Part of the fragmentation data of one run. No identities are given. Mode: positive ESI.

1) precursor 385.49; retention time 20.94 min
{"mass": [158.9899,161.1529,175.1660,193.1241,207.2073,257.7322,259.1167,272.1276,297.2476,301.1372,313.8481,315.2498,315.9249,339.2974,340.2586,349.3285,353.3478,356.7390,357.4418,358.3025,365.7190,367.1974],
 "abundance": [4,10,4,4,7,10,8,13,7,4,6,6,7,26,12,14,4,9,12,9,6,100]}

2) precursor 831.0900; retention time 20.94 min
{"mass": [413.2436,470.2260,519.3851,520.3391,521.4924,535.2440,536.3007,537.3553,551.3699,552.5120,553.4620,573.9463,575.2456,604.5807,659.4500,668.5220,669.4485,793.4427,794.5281,795.5884,812.5712,813.3666],
 "abundance": [12,9,22,26,33,66,45,19,27,15,12,8,47,20,100,6,7,16,43,50,18,6]}

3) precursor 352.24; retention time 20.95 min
{"mass": [135.0828,142.1653,173.1258,174.9637,179.0462,182.2048,191.0573,209.0909,210.1758,212.0945,224.1638,226.1628,240.3045,251.0220,306.3292,317.2655,334.3204,335.1853],
 "abundance": [3,15,6,4,2,2,3,14,20,4,10,34,5,2,3,7,84,100]}

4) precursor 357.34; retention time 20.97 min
{"mass": [175.0349,202.9721,230.8817,301.1750,328.6633,329.2643],
 "abundance": [28,51,56,6,18,100]}

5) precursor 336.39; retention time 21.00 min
{"mass": [121.0956,135.1312,137.0028,149.1066,156.1161,160.9756,170.2047,175.1332,189.1752,198.1143,205.1466,224.2360,226.0762,235.0712,240.2432,252.2601,254.1075,266.1199,280.2870,294.1898,301.2386,319.2137],
 "abundance": [3,3,3,3,3,3,3,4,3,5,3,2,5,3,6,4,4,3,3,5,43,100]}

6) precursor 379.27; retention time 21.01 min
{"mass": [131.1444,133.1719,158.1159,161.0580,180.1175,209.2086,243.7387,262.9963,266.1490,268.2131,295.2467,301.0671,317.3516,319.3145,321.3524,322.3633,323.3700,332.4047,335.2688,351.1820,360.3147,361.3873],
 "abundance": [4,5,8,6,13,6,4,5,7,5,7,13,9,10,10,5,5,12,8,100,15,17]}

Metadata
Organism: Okeania hirsuta
Study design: Extracts of the cyanobacterium Okeania hirsuta collected as several field samples were profiled by LC-MS/MS for GNPS molecular networking.
Title: Cyanobacteria, Okeania hirsuta
